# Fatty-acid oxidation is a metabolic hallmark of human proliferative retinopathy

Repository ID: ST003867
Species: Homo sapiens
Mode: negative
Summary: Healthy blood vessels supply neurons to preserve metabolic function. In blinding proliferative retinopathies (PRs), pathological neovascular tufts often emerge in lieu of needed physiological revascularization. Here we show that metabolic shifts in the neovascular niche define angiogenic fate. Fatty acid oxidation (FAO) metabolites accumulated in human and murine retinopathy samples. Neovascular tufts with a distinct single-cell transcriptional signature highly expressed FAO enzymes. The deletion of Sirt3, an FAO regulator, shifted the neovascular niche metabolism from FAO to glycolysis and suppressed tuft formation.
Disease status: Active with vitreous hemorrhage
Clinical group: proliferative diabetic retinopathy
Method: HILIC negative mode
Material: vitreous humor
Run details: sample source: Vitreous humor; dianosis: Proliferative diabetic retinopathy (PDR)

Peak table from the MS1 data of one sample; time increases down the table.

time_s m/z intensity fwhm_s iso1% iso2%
242 123.949 3.1e5 5 - -
242 87.210 1.8e5 4 - -
242 207.884 1.8e5 7 - -
242 99.227 1.7e5 3 - -
242 308.935 1.5e5 4 - -
242 142.973 1.2e6 3 - -
242 140.976 1.2e6 3 - -
242 70.946 8.5e5 8 - -
242 72.943 7.9e5 8 - -
242 87.973 6.9e5 5 - -
242 195.976 6.3e5 5 - -
242 200.932 6.0e5 6 - -
242 300.040 4.7e5 7 - -
242 193.979 4.7e5 5 - -
242 89.970 4.5e5 6 - -
242 197.973 3.1e5 5 - -
242 253.935 2.2e5 4 - -
242 255.932 2.1e5 2 - -
242 108.920 2.0e5 3 - -
242 245.078 1.9e5 3 - -
242 204.981 1.8e5 7 - -
242 248.979 1.5e5 7 - -
242 147.928 1.4e5 3 - -
242 313.891 1.4e5 4 - -
243 130.902 2.7e5 5 - -
243 203.067 2.4e5 7 - -
243 258.890 1.8e5 7 - -
243 361.939 1.7e5 3 - -
243 90.993 1.4e5 3 - -
243 140.976 9.8e5 2 - -
243 141.011 1.7e5 2 - -
243 467.945 1.4e5 2 - -
243 149.046 1.7e6 5 7 -
243 154.947 1.5e6 6 - -
243 186.974 8.7e5 6 - -
243 169.062 4.2e5 6 - -
243 174.955 3.8e5 7 - -
243 144.970 3.7e5 4 - -
243 73.029 2.8e5 11 - -
243 202.929 2.7e5 7 - -
243 246.940 2.3e5 7 - -
243 292.946 2.1e5 6 - -
243 155.947 2.0e5 6 - -
244 128.892 8.4e5 1 - -
244 268.901 4.2e5 8 - -
244 168.963 1.4e5 3 - -
244 133.051 1.5e6 4 - -
244 198.935 4.8e5 6 - -
244 233.924 4.1e5 8 - -
244 312.908 3.5e5 7 30 -
244 144.870 2.6e5 7 - -
244 212.064 2.1e5 4 - -
244 103.040 1.6e6 8 - -
244 250.945 7.2e5 6 - -
244 190.924 5.7e5 6 - -
244 173.958 4.9e5 7 16 -
244 252.942 3.6e5 6 - -
244 258.921 3.6e5 6 - -
244 234.921 3.0e5 8 - -
244 276.932 1.8e5 5 - -
245 214.969 5.3e5 6 - -
245 330.919 2.9e5 6 - -
245 152.996 1.5e5 5 - -
245 192.921 2.4e5 6 - -
245 270.898 1.8e5 6 - -
245 463.265 1.8e5 9 - -
245 314.906 1.5e5 6 - -
245 130.889 1.0e6 8 14 -
245 128.892 9.1e5 2 - -
246 217.083 1.3e6 6 10 -
246 250.042 3.1e5 6 - -
246 129.019 6.4e5 4 - -
246 325.019 6.2e5 9 - -
246 151.007 1.4e5 1 - -
247 116.035 7.1e5 6 - -
247 154.062 6.0e5 4 - -
247 185.057 4.8e5 3 - -
247 132.886 4.3e5 11 9 -
247 327.016 2.3e5 6 - -
247 217.030 7.9e5 13 - -
247 163.061 7.6e5 6 - -
247 74.025 5.0e5 6 - -
247 339.034 3.4e5 7 - -
247 198.955 2.8e5 7 - -
247 212.083 2.0e5 4 - -
247 250.037 1.8e5 4 - -
247 129.893 1.5e5 8 - -
247 164.836 3.0e5 7 - -
247 251.035 2.4e5 5 - -
247 129.019 1.3e6 1 - -
247 502.633 1.7e5 5 - -
247 132.954 1.4e5 4 - -
248 212.928 5.6e5 6 - -
248 288.909 9.3e5 8 - -
248 248.040 5.3e5 14 - -
248 287.912 3.8e5 6 15 38
248 224.947 3.0e5 4 - -
248 300.928 2.2e5 3 - -
248 364.889 2.0e5 3 - -
248 98.025 1.9e5 6 - -
248 173.093 2.0e5 3 - -
248 147.066 2.0e5 4 - -
248 562.589 1.3e5 3 - -
248 134.895 1.5e6 2 - -
248 212.065 2.3e5 6 - -
248 130.957 2.3e5 10 - -
249 274.052 2.0e5 5 - -
249 277.052 1.3e5 3 - -
249 216.099 9.6e5 3 12 -
249 248.044 9.0e5 7 - -
249 145.014 8.9e5 4 - -
249 176.056 5.9e5 2 - -
249 116.072 5.5e5 4 - -
249 255.822 3.3e5 3 - -
249 210.974 3.2e5 5 - -
249 117.976 3.0e5 4 16 -
249 159.078 2.4e5 4 - -
249 292.140 2.2e5 4 - -
249 513.299 2.2e5 9 - -
249 192.959 2.2e5 7 - -
249 98.967 2.0e5 3 - -
249 345.089 1.7e5 4 - -
249 503.279 1.5e5 6 - -
249 173.009 1.3e6 5 7 -
249 197.808 9.8e5 3 - -
249 173.057 9.3e5 2 5 9
249 267.110 9.0e5 3 16 -
249 85.029 8.7e5 2 - -
249 162.839 8.7e5 14 - -
249 141.011 8.4e5 3 - -
249 160.842 8.3e5 14 - -
249 195.811 7.5e5 3 - -
249 71.014 6.2e5 2 - -
249 136.892 5.1e5 4 - -
249 96.970 4.5e5 3 - -
249 199.805 4.5e5 4 - -
249 160.062 4.0e5 2 - -
249 147.030 3.4e5 3 - -
249 211.028 3.3e5 2 - -
249 130.996 3.1e5 6 - -
249 142.051 2.6e5 3 - -
249 83.014 2.4e5 2 - -
249 161.046 2.4e5 2 - -
249 135.895 2.2e5 2 - -
249 174.041 1.9e5 6 - -
249 169.834 1.7e5 2 - -
249 204.088 1.7e5 2 - -
249 132.868 1.6e5 5 - -
249 170.833 1.5e5 1 - -
249 189.088 1.4e5 2 - -
249 192.023 4.1e5 3 23 -
249 193.072 2.9e5 2 - -
249 294.994 2.1e5 1 - -
249 167.837 1.8e5 2 - -
249 201.802 1.4e5 2 - -
249 207.051 1.4e5 2 - -
250 256.934 3.6e5 3 - -
250 257.819 3.4e5 3 - -
250 338.938 3.1e5 3 - -
250 234.887 2.3e5 3 - -
250 316.890 2.1e5 3 - -
250 292.846 2.1e5 3 - -
250 314.893 2.0e5 3 - -
250 74.962 1.4e5 3 - -
250 198.976 7.9e5 4 - -
250 200.973 2.9e5 4 - -
250 174.931 2.3e5 4 - -
250 340.935 2.3e5 3 - -
250 258.931 2.3e5 3 - -
250 290.848 1.8e5 3 - -
250 176.928 1.8e5 3 - -
250 94.981 9.5e5 2 - -
250 113.022 8.3e5 2 - -
250 282.976 2.8e5 4 - -
250 327.015 2.4e5 1 - -
250 283.264 1.5e5 6 - -
250 212.928 1.5e5 1 - -
250 156.965 1.3e5 3 - -
250 154.947 1.5e6 1 - -
250 222.950 7.7e5 1 - -
250 173.958 5.9e5 1 - -
250 174.955 4.4e5 1 - -
250 188.971 2.7e5 1 - -
250 197.032 2.3e5 2 - -
250 258.044 1.5e5 2 - -
251 285.047 4.9e5 2 - -
251 253.021 4.4e5 2 - -
251 115.040 4.4e5 4 - -
251 168.963 3.8e5 2 - -
251 187.973 3.2e5 1 - -
251 364.979 2.7e5 3 - -
251 196.994 2.1e5 1 - -
251 420.941 1.7e5 2 - -
251 296.927 1.3e5 3 - -
251 280.979 9.2e5 4 8 -
251 301.096 4.8e5 1 - -
251 320.972 2.5e5 4 - -
251 315.112 2.3e5 1 - -
251 121.030 1.5e5 3 - -
251 402.975 1.4e5 4 - -
251 362.982 8.6e5 3 - -
251 444.242 3.1e5 2 - -
251 541.338 2.9e5 8 - -
251 444.985 2.8e5 4 - -
251 515.323 1.8e5 1 - -
251 275.072 1.7e5 3 - -
251 530.325 1.5e5 2 - -
251 238.968 1.5e5 2 - -
251 484.273 1.3e5 1 - -
252 487.284 1.4e6 3 21 37
252 513.299 2.1e5 3 46 -
252 325.213 1.5e5 1 - -
252 461.268 1.0e6 3 16 33
252 501.299 5.3e5 2 20 29
252 517.294 4.7e5 2 26 36
252 470.257 3.9e5 3 - -
252 142.023 3.0e5 6 - -
252 529.294 2.8e5 2 - -
252 102.957 2.4e5 5 - -
252 143.032 2.1e5 5 - -
252 474.253 1.7e5 1 - -
252 489.263 1.7e5 3 - -
252 460.237 1.6e5 2 - -
252 673.337 1.6e5 1 - -
252 185.043 1.6e5 2 - -
252 671.335 1.3e5 2 - -
252 503.279 5.4e5 3 28 35
252 475.284 4.5e5 2 31 30
252 146.983 3.7e5 3 - -
252 100.934 3.2e5 14 - -
252 309.218 2.2e5 2 - -
252 526.988 2.0e5 3 - -
252 286.105 1.8e5 2 - -
252 531.310 1.6e5 2 - -
252 418.226 1.5e5 3 - -
252 141.028 2.9e5 2 - -
252 130.087 2.3e5 36 - -
253 141.011 1.4e6 4 - -
253 141.008 3.8e5 2 - -
253 141.070 2.0e5 13 - -
253 212.065 3.6e5 10 - -
253 225.024 1.8e5 11 - -
253 141.012 1.5e6 5 - -
253 171.028 1.3e6 8 - -
253 212.065 3.2e5 8 - -
253 286.104 1.9e5 1 - -
253 83.011 1.6e5 1 - -
254 263.012 1.1e6 18 - -
254 224.023 6.8e5 20 - -
254 551.032 4.7e5 10 - -
254 373.011 2.7e5 11 - -
254 461.292 2.0e5 6 - -
254 383.234 1.5e5 18 - -
254 346.020 1.7e5 4 - -
254 469.029 1.3e6 12 - -
254 635.360 2.7e5 16 - -
254 509.022 2.5e5 11 - -
254 283.029 1.5e5 3 - -
254 424.260 1.4e5 2 - -
254 365.241 1.3e5 1 - -
255 306.027 7.6e5 18 - -
255 537.343 7.0e5 32 - -
255 150.056 3.8e5 6 - -
255 581.371 2.9e5 12 - -
255 507.295 2.4e5 2 - -
255 175.035 1.8e5 3 - -
255 303.005 1.6e5 9 - -
255 673.378 1.4e5 7 - -
255 331.000 1.3e5 3 - -
255 345.016 1.3e6 18 - -
255 485.313 1.3e6 31 - -
255 425.292 6.9e5 31 - -
255 192.070 5.9e5 32 - -
255 408.284 5.7e5 31 - -
255 365.223 5.4e5 31 - -
255 137.036 4.1e5 5 - -
255 291.007 3.9e5 15 - -
255 163.061 2.1e5 5 - -
255 553.338 2.1e5 4 17 -
255 509.313 2.0e5 2 - -
255 195.025 1.8e5 5 - -
255 391.238 1.8e5 4 - -
255 359.032 1.7e5 10 - -
255 143.991 1.5e5 2 - -
255 661.375 1.3e5 4 - -
255 499.329 4.9e5 13 - -
255 508.317 2.9e5 12 - -
255 527.323 2.2e5 6 - -
255 470.033 2.1e5 6 - -
255 633.038 1.8e5 7 - -
255 317.021 1.4e5 6 - -
255 71.014 1.3e5 1 - -
255 526.346 3.6e5 16 - -
255 439.307 2.1e5 5 - -
255 455.014 1.4e5 2 - -
256 181.010 1.5e6 29 - -
256 257.046 7.1e5 32 - -
256 427.019 7.0e5 11 16 -
256 277.028 4.6e5 16 - -
256 209.004 4.4e5 16 - -
256 451.307 3.2e5 10 - -
256 551.359 2.9e5 6 - -
256 450.294 2.7e5 4 - -
256 86.000 1.9e5 1 - -
256 510.296 1.9e5 4 - -
256 321.197 1.6e5 4 - -
256 392.233 1.6e5 2 - -
256 593.332 1.5e5 2 - -
256 382.249 1.4e5 2 - -
256 494.302 8.4e5 32 - -
256 492.286 2.9e5 30 26 -
256 175.051 2.0e5 5 - -
256 691.388 1.9e5 7 - -
256 249.976 1.5e5 10 - -
256 515.299 1.4e5 10 - -
256 235.017 1.3e5 4 - -
256 414.255 2.9e5 29 - -
257 196.073 8.7e5 4 7 -
257 212.066 3.2e5 3 - -
257 447.276 1.7e5 2 - -
257 525.344 1.1e6 24 - -
257 307.028 1.8e5 7 - -
257 178.087 1.7e5 3 - -
257 410.988 1.7e5 8 - -
257 568.387 1.6e5 1 - -
257 141.011 1.3e6 7 - -
257 119.017 8.7e5 8 - -
257 467.302 7.0e5 30 - -
257 132.030 5.0e5 5 - -
257 115.040 3.4e5 4 - -
257 231.049 1.9e5 5 - -
257 211.059 1.8e5 7 - -
257 477.323 1.5e5 1 - -
257 328.985 1.5e5 3 - -
258 272.089 1.4e5 2 - -
258 150.049 1.7e5 3 - -
258 140.963 2.1e5 19 - -
258 133.051 1.8e5 4 - -
258 137.036 1.5e5 1 - -
258 507.295 1.4e5 3 - -
258 385.009 1.4e5 6 - -
258 299.117 4.6e5 32 - -
258 381.010 1.9e5 8 - -
258 114.020 1.8e5 3 - -
258 580.387 1.7e5 1 - -
258 495.333 1.3e5 1 - -
259 201.038 1.9e5 6 - -
259 119.035 6.0e5 7 - -
259 187.023 2.3e5 4 - -
259 94.981 1.2e6 4 - -
259 119.017 8.5e5 2 - -
259 175.051 2.4e5 3 - -
259 135.035 2.0e5 3 - -
259 85.027 1.6e5 2 - -
259 71.014 1.5e5 2 - -
260 495.304 2.2e5 7 - -
260 128.005 1.9e5 11 - -
260 165.040 1.2e6 6 - -
260 212.065 3.6e5 10 - -
260 273.059 3.0e5 4 - -
260 289.073 1.4e5 1 - -
260 135.025 1.4e5 2 - -
260 259.043 1.3e5 3 - -
261 617.350 2.2e5 15 - -
261 141.012 1.4e6 8 - -
261 364.239 6.3e5 31 22 -
261 482.302 2.7e5 16 - -
261 426.294 2.4e5 2 - -
261 535.328 2.1e5 2 - -
261 539.323 1.5e5 4 - -
261 333.262 1.3e5 2 - -
261 243.030 1.3e5 3 - -
261 250.108 2.4e5 56 - -
261 489.323 1.6e5 3 - -
261 347.213 1.4e5 3 - -
262 213.038 2.1e5 4 - -
262 382.249 1.4e5 2 - -
262 103.004 1.1e6 2 - -
262 424.260 1.6e5 8 - -
262 453.287 1.4e5 6 - -
262 177.040 1.3e6 20 - -
262 471.297 2.4e5 13 - -
262 366.226 1.4e5 2 - -
262 94.981 1.4e6 3 - -
262 119.017 1.1e6 9 - -
262 108.996 8.2e5 14 - -
262 174.041 6.9e5 6 - -
262 147.030 3.5e5 6 - -
262 85.029 2.1e5 4 - -
263 103.004 1.2e6 1 - -
263 175.035 2.5e5 6 - -
263 159.066 2.2e5 4 - -
263 245.028 1.3e5 6 - -
263 214.079 1.9e5 7 - -
263 317.021 1.3e5 2 - -
263 261.029 1.8e5 4 - -
264 435.276 4.5e5 29 - -
264 175.051 2.4e5 3 - -
264 306.149 1.8e5 16 - -
264 513.328 1.6e5 6 - -
